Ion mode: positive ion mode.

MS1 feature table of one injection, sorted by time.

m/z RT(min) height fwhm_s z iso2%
435.251 13.26 5.5e1 12 - -
491.167 13.26 4.8e1 4 - -
115.966 13.26 3.0e1 6 - -
418.252 13.26 2.5e1 5 - -
489.175 13.27 2.2e1 6 - -
545.390 13.27 1.6e1 4 - -
182.968 13.28 4.4e1 3 - -
112.517 13.28 3.1e1 38 - -
145.959 13.28 2.7e1 3 - -
223.989 13.29 2.4e1 7 - -
491.175 13.30 5.1e1 9 - -
184.988 13.31 6.4e1 44 - -
101.071 13.31 1.8e1 17 - -
158.963 13.32 3.0e1 9 - -
353.268 13.35 6.8e1 5 - -
140.997 13.35 3.7e1 40 - -
353.274 13.36 6.4e1 5 1 -
186.980 13.36 2.5e1 3 - -
165.990 13.36 1.9e1 7 - -
141.989 13.38 2.8e1 5 - -
335.260 13.39 3.1e1 11 - -
145.961 13.39 2.0e1 5 - -
158.969 13.40 2.7e1 3 - -
457.241 13.41 3.6e1 6 1 -
143.960 13.41 3.5e1 6 - -
511.228 13.42 2.9e1 3 - -
165.985 13.42 2.3e1 5 - -
417.246 13.44 5.4e1 3 - -
336.326 13.44 3.7e1 5 - -
291.109 13.44 1.9e1 4 - -
313.266 13.45 4.2e1 3 - -
336.332 13.45 3.5e1 3 - -
158.964 13.45 2.8e1 7 - -
263.239 13.45 2.2e1 3 - -
531.267 13.45 3.9e1 6 - -
182.971 13.45 3.5e1 6 - -
140.994 13.45 2.9e1 12 - -
511.235 13.46 4.9e1 3 - -
524.368 13.46 3.0e1 3 - -
641.130 13.47 1.8e1 4 - -
473.268 13.50 8.7e1 13 1 -
711.205 13.50 7.9e1 4 - -
992.553 13.50 3.4e1 4 - -
639.134 13.50 3.1e1 14 - -
289.609 13.50 2.6e1 7 - -
1044.462 13.50 2.1e1 4 - -
1013.529 13.50 1.9e1 11 - -
509.287 13.50 7.9e1 5 - -
511.724 13.50 4.6e1 3 - -
1025.474 13.50 2.5e1 4 - -
292.108 13.50 2.1e1 9 - -
863.484 13.50 1.7e1 4 - -
536.682 13.50 1.7e1 3 - -
536.187 13.51 5.8e1 12 - -
579.194 13.51 4.3e1 9 - -
113.967 13.51 3.2e1 6 - -
1047.472 13.51 3.1e1 9 - -
510.727 13.51 3.0e1 6 - -
344.005 13.51 2.1e1 6 - -
714.203 13.51 2.0e1 5 - -
1502.732 13.51 1.7e1 8 - -
578.201 13.52 8.4e1 7 - -
1019.458 13.52 7.7e1 5 1 -
1023.462 13.52 6.9e1 10 - -
538.190 13.52 6.1e1 11 - -
271.095 13.52 5.7e1 12 2 -
709.204 13.52 4.9e1 8 - -
1024.453 13.52 4.5e1 5 - -
712.215 13.52 2.8e1 5 - -
779.329 13.52 2.6e1 6 2 -
1014.505 13.52 2.4e1 6 - -
524.242 13.52 2.2e1 4 - -
1043.448 13.52 1.9e1 5 - -
1529.740 13.52 1.8e1 3 - -
300.978 13.53 7.7e1 13 - -
512.230 13.53 6.2e1 8 - -
917.526 13.53 6.0e1 12 1 20
291.608 13.53 5.7e1 11 - -
713.212 13.53 4.9e1 7 - -
531.273 13.53 4.5e1 13 - -
582.216 13.53 2.0e1 4 - -
1009.498 13.53 1.8e1 8 - -
540.194 13.54 8.9e1 12 - -
947.534 13.54 8.8e1 8 1 -
991.561 13.54 7.3e1 4 - -
1019.472 13.54 7.2e1 8 1 -
1503.749 13.54 6.4e1 5 1 63
1045.467 13.54 2.3e1 4 - -
570.344 13.54 1.8e1 3 - -
484.274 13.55 6.7e1 12 - -
336.327 13.55 3.4e1 5 - -
781.320 13.55 3.0e1 6 - -
528.326 13.55 3.0e1 8 - -
539.696 13.55 2.7e1 4 - -
543.195 13.55 2.0e1 13 - -
1024.466 13.56 4.4e1 3 - -
270.598 13.56 3.3e1 9 - -
624.183 13.56 1.8e1 5 - -
1121.399 13.56 1.8e1 7 - -
304.973 13.56 5.1e1 4 - -
467.271 13.56 3.5e1 9 - -
512.725 13.56 2.5e1 9 2 -
578.195 13.57 7.6e1 7 - -
542.195 13.57 3.3e1 6 - -
1018.467 13.57 3.0e1 7 - -
780.828 13.57 2.0e1 5 - -
541.335 13.57 1.9e1 4 - -
536.195 13.58 6.2e1 5 - -
538.683 13.59 2.5e1 10 - -
512.223 13.60 3.7e1 4 - -
165.990 13.61 1.8e1 12 - -
510.226 13.61 2.0e1 4 - -
158.963 13.62 2.9e1 25 - -
115.965 13.62 2.6e1 10 - -
534.295 13.63 4.4e1 4 - -
113.965 13.65 3.2e1 11 - -
491.171 13.65 1.6e1 5 - -
291.609 13.67 3.0e1 3 - -
988.531 13.67 1.7e1 3 - -
711.199 13.67 1.6e1 4 - -
113.017 13.69 2.7e1 3 - -
263.241 13.69 1.7e1 4 - -
333.134 13.70 5.8e1 6 - -
578.190 13.70 2.6e1 5 - -
331.141 13.70 2.3e1 4 - -
333.139 13.71 5.4e1 4 - -
457.237 13.71 2.6e1 7 - -
607.255 13.72 4.9e1 5 - -
182.972 13.72 4.2e1 3 - -
141.959 13.72 3.6e1 11 - -
165.988 13.72 2.2e1 5 - -
491.164 13.72 1.6e1 3 - -
243.888 13.73 2.0e1 7 - -
223.989 13.74 3.2e1 12 - -
376.326 13.74 2.4e1 5 - -
482.330 13.75 2.4e1 4 - -
141.989 13.76 2.7e1 4 - -
337.274 13.77 7.0e1 10 1 -
747.427 13.77 3.6e1 4 - -
241.887 13.77 3.6e1 9 - -
417.243 13.78 5.9e1 37 - -
115.967 13.78 3.1e1 24 - -
312.267 13.78 2.7e1 4 - -
457.237 13.78 2.6e1 7 - -
465.266 13.79 3.8e1 7 - -
545.386 13.79 3.2e1 8 - -
100.012 13.79 2.1e1 41 - -
563.403 13.79 1.9e1 8 1 -
101.072 13.79 1.6e1 15 - -
143.963 13.80 5.0e1 18 - -
505.265 13.80 3.7e1 5 - -
186.979 13.80 3.5e1 17 - -
280.269 13.80 2.2e1 4 - -
154.966 13.80 1.8e1 4 - -
447.248 13.81 2.4e1 5 - -
435.248 13.81 2.2e1 9 - -
491.172 13.82 2.2e1 9 - -
435.254 13.82 2.0e1 4 - -
141.984 13.83 4.8e1 15 - -
184.988 13.84 7.0e1 33 - -
505.256 13.84 2.4e1 5 - -
539.206 13.84 1.7e1 3 - -
145.957 13.85 2.4e1 12 - -
429.318 13.86 2.3e1 5 - -
112.520 13.87 3.1e1 10 - -
263.241 13.91 2.3e1 2 - -
142.992 13.92 2.5e1 12 - -
284.920 13.93 2.0e1 6 - -
184.988 13.95 8.0e1 25 - -
311.253 13.95 2.6e1 3 - -
182.968 13.96 5.0e1 14 - -
243.888 13.96 4.2e1 12 - -
140.996 13.96 4.0e1 31 - -
113.965 13.96 3.3e1 25 - -
154.968 13.97 1.7e1 6 - -
241.887 13.98 3.1e1 12 - -
599.412 13.98 2.8e1 3 - -
165.990 13.98 2.8e1 13 - -
617.421 13.98 2.3e1 4 - -
617.411 13.99 2.0e1 5 - -
491.174 14.01 2.5e1 3 - -
111.520 14.02 5.2e1 90 - -
186.976 14.04 3.9e1 4 - -
142.993 14.05 2.1e1 20 - -
337.280 14.06 7.7e1 17 - -
245.231 14.06 1.9e1 4 - -
143.961 14.08 5.8e1 18 - -
457.231 14.08 2.5e1 8 - -
284.911 14.11 2.6e1 6 - -
243.888 14.12 3.8e1 9 - -
309.103 14.13 3.1e1 4 - -
616.413 14.13 2.5e1 5 - -
101.070 14.13 2.2e1 5 - -
261.221 14.14 8.6e1 3 - -
109.099 14.14 2.5e1 5 - -
601.422 14.14 2.1e1 5 - -
433.073 14.14 1.9e1 4 - -
165.130 14.14 1.8e1 3 - -
332.146 14.15 7.2e1 5 - -
339.155 14.15 3.0e1 4 - -
225.040 14.15 2.9e1 4 - -
109.102 14.15 2.7e1 6 - -
195.140 14.15 2.4e1 5 - -
262.229 14.15 2.1e1 4 - -
301.216 14.15 2.1e1 4 - -
456.210 14.15 1.7e1 3 - -
243.210 14.16 5.0e1 3 - -
334.161 14.16 4.1e1 5 - -
457.228 14.16 3.4e1 4 - -
599.421 14.16 2.2e1 10 - -
182.969 14.16 5.0e1 9 - -
223.991 14.16 3.6e1 20 - -
141.986 14.19 3.0e1 7 - -
115.968 14.19 2.6e1 10 - -
740.936 14.20 2.2e1 4 - -
335.261 14.21 6.4e1 5 - -
756.518 14.21 2.8e1 7 - -
241.883 14.21 2.5e1 6 - -
742.513 14.21 2.4e1 7 - -
271.193 14.21 2.3e1 4 - -
764.378 14.21 2.2e1 3 - -
158.963 14.21 2.1e1 6 - -
271.091 14.22 7.8e1 4 - -
728.500 14.22 6.5e1 6 1 -
385.189 14.22 5.3e1 6 - -
740.428 14.22 2.2e1 5 - -
618.424 14.22 2.0e1 5 - -
767.395 14.22 1.9e1 4 - -
385.196 14.23 4.5e1 7 - -
813.398 14.23 3.2e1 3 - -
633.405 14.24 4.7e1 4 - -
649.399 14.24 2.2e1 4 - -
625.836 14.25 3.1e1 6 - -
649.411 14.25 2.8e1 6 - -
626.322 14.25 2.1e1 4 - -
707.408 14.25 2.0e1 4 - -
101.069 14.25 1.8e1 8 - -
143.962 14.26 4.3e1 6 - -
271.188 14.26 3.0e1 3 - -
385.696 14.26 1.9e1 3 - -
578.210 14.27 2.5e1 4 - -
713.474 14.27 2.4e1 7 - -
457.240 14.27 1.9e1 8 - -
374.295 14.27 1.8e1 5 - -
263.240 14.27 8.8e1 4 1 -
625.325 14.27 3.8e1 7 1 -
433.244 14.27 3.6e1 8 - -
352.318 14.27 3.3e1 3 - -
632.413 14.27 2.0e1 4 - -
624.328 14.27 1.6e1 5 - -
384.191 14.28 7.6e1 3 - -
141.961 14.28 4.1e1 6 - -
245.229 14.28 2.7e1 5 - -
767.388 14.28 2.2e1 5 - -
573.397 14.29 5.7e1 5 - -
497.319 14.29 3.0e1 3 - -
672.429 14.30 7.8e1 2 - -
263.236 14.30 7.8e1 4 - -
337.275 14.30 6.3e1 7 - -
383.258 14.30 4.8e1 2 - -
186.980 14.30 4.1e1 8 - -
317.208 14.30 3.4e1 5 - -
597.394 14.30 3.1e1 4 - -
381.240 14.30 1.9e1 4 - -
598.396 14.31 3.2e1 5 - -
542.194 14.32 3.0e1 4 - -
967.551 14.32 1.6e1 4 - -
291.612 14.32 2.2e1 6 - -
580.205 14.33 1.9e1 6 - -
685.119 14.34 2.7e1 8 1 -
182.970 14.35 4.2e1 5 - -
186.976 14.35 3.8e1 7 - -
613.224 14.35 3.1e1 8 - -
527.239 14.35 2.5e1 7 - -
141.985 14.36 2.9e1 10 - -
538.687 14.37 2.4e1 6 - -
781.326 14.37 2.3e1 4 - -
154.982 14.37 1.9e1 4 - -
143.964 14.38 4.4e1 12 - -
291.113 14.39 2.4e1 5 - -
145.954 14.39 2.2e1 10 - -
607.165 14.39 1.6e1 7 - -
538.194 14.40 8.0e1 7 - -
302.985 14.40 4.1e1 5 - -
182.967 14.41 5.8e1 10 - -
291.110 14.41 3.1e1 7 - -
779.825 14.41 2.7e1 12 - -
337.282 14.41 2.5e1 5 - -
781.829 14.41 2.2e1 3 - -
808.281 14.41 1.7e1 3 - -
512.232 14.42 6.1e1 5 - -
484.275 14.42 4.1e1 4 - -
1025.472 14.42 2.9e1 4 - -
510.727 14.42 2.8e1 5 - -
641.122 14.42 2.4e1 7 - -
243.888 14.42 2.3e1 4 - -
493.720 14.42 1.8e1 8 - -
501.222 14.43 4.6e1 12 - -
269.598 14.43 2.9e1 17 - -
1501.741 14.43 2.0e1 3 - -
165.989 14.43 1.9e1 4 - -
949.529 14.43 2.3e1 3 - -
809.269 14.43 1.7e1 4 - -
536.193 14.44 7.7e1 4 - -
1503.745 14.44 4.7e1 8 1 83
543.187 14.44 4.2e1 16 - -
503.223 14.45 5.5e1 16 2 -
512.732 14.45 3.8e1 6 - -
1025.461 14.45 3.1e1 10 - -
503.721 14.45 2.5e1 13 - -
492.222 14.45 1.8e1 4 - -
538.190 14.46 8.6e1 16 - -
507.266 14.46 5.5e1 8 - -
780.330 14.46 4.8e1 11 2 -
291.608 14.46 4.5e1 19 - -
272.096 14.46 2.9e1 4 - -
223.990 14.46 2.8e1 15 - -
1043.446 14.46 2.5e1 7 - -
1501.717 14.46 2.2e1 3 - -
1084.371 14.46 1.7e1 7 - -
269.097 14.47 8.3e1 23 - -
781.316 14.47 3.8e1 4 - -
811.280 14.47 1.9e1 7 2 -
967.548 14.48 8.2e1 15 - -
512.226 14.48 7.3e1 8 2 -
510.227 14.48 6.0e1 11 - -
948.536 14.48 5.3e1 11 - -
291.612 14.48 4.3e1 6 - -
528.321 14.48 3.7e1 3 - -
1018.449 14.48 3.0e1 3 - -
779.319 14.48 2.8e1 14 - -
1049.418 14.48 2.1e1 4 - -
509.735 14.48 1.8e1 7 - -
1506.744 14.49 2.5e1 4 - -
494.219 14.49 1.8e1 3 - -
521.221 14.49 1.7e1 6 - -
504.226 14.49 1.6e1 4 - -
1502.723 14.49 1.6e1 4 - -
1503.719 14.49 4.9e1 4 - -
1009.510 14.49 3.4e1 12 - -
493.211 14.49 3.0e1 4 - -
536.684 14.49 2.1e1 5 - -
567.140 14.49 1.9e1 10 - -
619.108 14.49 1.8e1 7 - -
582.213 14.49 1.7e1 5 - -
1505.713 14.50 3.4e1 5 - -
271.599 14.50 3.2e1 4 - -
538.696 14.50 3.1e1 6 - -
510.734 14.50 2.9e1 9 - -
1045.448 14.50 1.8e1 2 - -
1121.378 14.51 2.5e1 10 - -
540.678 14.51 2.5e1 5 - -
613.228 14.51 2.4e1 3 - -
506.485 14.51 1.9e1 5 - -
1026.476 14.51 1.9e1 11 - -
514.319 14.52 2.4e1 5 - -
304.976 14.52 2.3e1 16 - -
241.888 14.52 2.2e1 6 - -
528.332 14.52 2.2e1 6 - -
492.214 14.52 1.6e1 3 - -
763.462 14.53 5.7e1 8 1 -
542.199 14.53 4.5e1 5 - -
781.332 14.53 3.3e1 4 - -
949.543 14.53 2.5e1 5 - -
145.958 14.53 1.7e1 6 - -
313.271 14.54 7.5e1 6 - -
186.977 14.54 3.7e1 9 - -
538.688 14.54 2.7e1 7 - -
513.225 14.54 2.4e1 8 - -
537.688 14.54 1.9e1 4 - -
527.234 14.54 4.2e1 8 - -
101.071 14.54 2.3e1 12 - -
545.190 14.54 1.6e1 2 - -
967.562 14.55 7.0e1 11 - -
1019.453 14.55 6.7e1 6 - -
510.232 14.55 4.6e1 5 - -
544.191 14.55 1.9e1 2 - -
521.230 14.55 1.8e1 5 - -
501.724 14.55 1.7e1 3 - -
111.520 14.56 4.7e1 11 - -
223.994 14.56 3.1e1 13 - -
113.968 14.56 2.6e1 3 - -
607.179 14.56 2.3e1 9 - -
268.601 14.56 1.6e1 6 - -
639.135 14.57 4.4e1 6 - -
141.959 14.57 4.2e1 12 - -
580.219 14.57 3.9e1 12 - -
291.116 14.57 3.1e1 9 - -
158.968 14.57 1.9e1 6 - -
1026.454 14.57 1.8e1 6 - -
508.277 14.57 1.8e1 3 - -
510.223 14.58 3.1e1 5 - -
468.280 14.58 2.7e1 7 - -
243.878 14.59 2.4e1 6 - -
292.110 14.59 1.9e1 16 - -
241.887 14.60 3.0e1 8 - -
968.563 14.60 2.9e1 10 - -
141.988 14.60 2.6e1 4 - -
537.684 14.60 1.7e1 2 - -
284.910 14.60 1.6e1 4 - -
